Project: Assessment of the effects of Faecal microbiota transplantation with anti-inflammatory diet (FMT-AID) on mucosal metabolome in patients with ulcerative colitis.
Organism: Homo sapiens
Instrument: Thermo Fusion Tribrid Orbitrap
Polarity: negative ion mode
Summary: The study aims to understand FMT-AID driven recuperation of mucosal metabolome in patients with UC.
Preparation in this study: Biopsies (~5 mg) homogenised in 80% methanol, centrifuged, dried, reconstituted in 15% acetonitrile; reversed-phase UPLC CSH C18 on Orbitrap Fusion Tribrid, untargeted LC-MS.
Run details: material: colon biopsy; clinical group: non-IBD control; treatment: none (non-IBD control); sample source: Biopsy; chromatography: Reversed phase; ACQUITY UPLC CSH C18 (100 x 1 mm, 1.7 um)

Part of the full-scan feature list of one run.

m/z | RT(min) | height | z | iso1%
324.0373 | 5.40 | 6.3e3 | - | -
90.9941 | 5.43 | 4.2e4 | - | -
456.2102 | 5.43 | 2.5e4 | - | -
306.0768 | 5.43 | 1.6e4 | - | -
154.9750 | 5.43 | 1.5e4 | - | -
387.1887 | 5.43 | 1.1e4 | - | -
194.9898 | 5.43 | 7.9e3 | - | -
218.9635 | 5.43 | 7.3e3 | - | -
245.1297 | 5.46 | 7.9e4 | - | -
277.0654 | 5.46 | 6.9e4 | 1 | 14
291.1352 | 5.46 | 5.5e4 | - | -
497.1892 | 5.46 | 3.1e4 | - | -
583.3604 | 5.46 | 3.1e4 | - | -
142.0661 | 5.46 | 3.0e4 | - | -
384.1302 | 5.46 | 1.7e4 | - | -
662.1579 | 5.46 | 1.2e4 | - | -
100.9257 | 5.46 | 6.8e3 | - | -
91.2349 | 5.46 | 6.8e3 | - | -
212.0012 | 5.46 | 6.7e3 | - | -
228.9967 | 5.46 | 5.0e3 | - | -
227.1038 | 5.49 | 2.2e4 | - | -
291.0448 | 5.49 | 7.9e3 | - | -
162.9397 | 5.49 | 7.1e3 | - | -
204.9667 | 5.49 | 6.7e3 | - | -
229.0119 | 5.49 | 5.5e3 | - | -
410.0473 | 5.49 | 5.4e3 | - | -
197.0819 | 5.49 | 5.3e3 | - | -
195.0524 | 5.52 | 7.3e4 | - | -
400.1980 | 5.52 | 6.8e4 | - | -
227.1402 | 5.52 | 5.6e4 | - | -
257.9845 | 5.52 | 3.8e4 | - | -
230.9654 | 5.52 | 3.5e4 | - | -
416.2154 | 5.52 | 1.5e4 | - | -
381.2145 | 5.52 | 1.2e4 | - | -
142.9289 | 5.52 | 1.1e4 | - | -
198.8853 | 5.52 | 1.0e4 | - | -
252.9036 | 5.52 | 9.4e3 | - | -
150.9828 | 5.52 | 7.2e3 | - | -
89.0264 | 5.52 | 6.8e3 | - | -
310.8706 | 5.52 | 6.1e3 | - | -
219.0511 | 5.55 | 8.0e4 | - | -
249.0382 | 5.55 | 2.9e4 | - | -
192.0666 | 5.55 | 2.8e4 | - | -
127.0399 | 5.55 | 2.5e4 | - | -
219.0875 | 5.55 | 2.1e4 | - | -
176.0353 | 5.55 | 2.0e4 | - | -
236.0929 | 5.55 | 1.7e4 | - | -
302.1360 | 5.55 | 1.6e4 | - | -
226.9276 | 5.55 | 1.3e4 | - | -
175.0638 | 5.55 | 1.1e4 | - | -
295.1277 | 5.55 | 8.7e3 | - | -
183.0662 | 5.55 | 6.9e3 | - | -
652.0817 | 5.55 | 6.8e3 | - | -
248.0777 | 5.55 | 6.0e3 | - | -
342.0880 | 5.58 | 3.9e4 | - | -
208.0615 | 5.58 | 2.1e4 | - | -
251.1138 | 5.58 | 1.9e4 | - | -
293.1145 | 5.58 | 1.6e4 | - | -
150.9799 | 5.58 | 8.7e3 | - | -
279.0988 | 5.61 | 1.8e4 | - | -
99.0450 | 5.61 | 1.4e4 | - | -
161.0818 | 5.61 | 1.2e4 | - | -
173.5396 | 5.61 | 9.7e3 | - | -
258.0419 | 5.64 | 5.9e4 | - | -
142.0508 | 5.64 | 3.5e4 | - | -
330.1673 | 5.64 | 1.8e4 | - | -
275.0321 | 5.64 | 1.7e4 | - | -
148.0437 | 5.64 | 1.0e4 | - | -
421.8836 | 5.64 | 8.4e3 | - | -
237.9304 | 5.64 | 8.3e3 | - | -
403.8787 | 5.64 | 6.9e3 | - | -
68.9956 | 5.64 | 5.2e3 | - | -
91.0128 | 5.67 | 3.8e4 | - | -
307.8907 | 5.67 | 2.3e4 | - | -
255.0260 | 5.67 | 1.3e4 | - | -
169.0506 | 5.67 | 8.4e3 | - | -
140.0117 | 5.67 | 7.6e3 | - | -
132.0123 | 5.67 | 7.2e3 | - | -
379.0504 | 5.67 | 6.9e3 | - | -
306.9192 | 5.67 | 6.9e3 | - | -
150.0262 | 5.67 | 6.2e3 | - | -
192.0302 | 5.70 | 7.0e4 | - | -
229.1559 | 5.70 | 2.6e4 | - | -
89.0257 | 5.70 | 2.3e4 | - | -
138.9801 | 5.70 | 1.9e4 | - | -
174.0196 | 5.70 | 1.4e4 | - | -
359.8712 | 5.70 | 9.4e3 | - | -
163.0247 | 5.70 | 9.4e3 | - | -
633.0871 | 5.70 | 7.5e3 | - | -
325.9012 | 5.70 | 7.2e3 | - | -
200.9864 | 5.70 | 5.8e3 | - | -
128.0174 | 5.73 | 1.6e4 | - | -
249.0341 | 5.73 | 1.5e4 | - | -
474.2573 | 5.73 | 1.4e4 | - | -
360.1778 | 5.73 | 1.1e4 | - | -
215.0520 | 5.73 | 8.6e3 | - | -
368.8897 | 5.73 | 6.2e3 | - | -
322.0026 | 5.76 | 6.3e4 | - | -
322.1410 | 5.76 | 5.2e4 | - | -
179.0573 | 5.76 | 3.6e4 | - | -
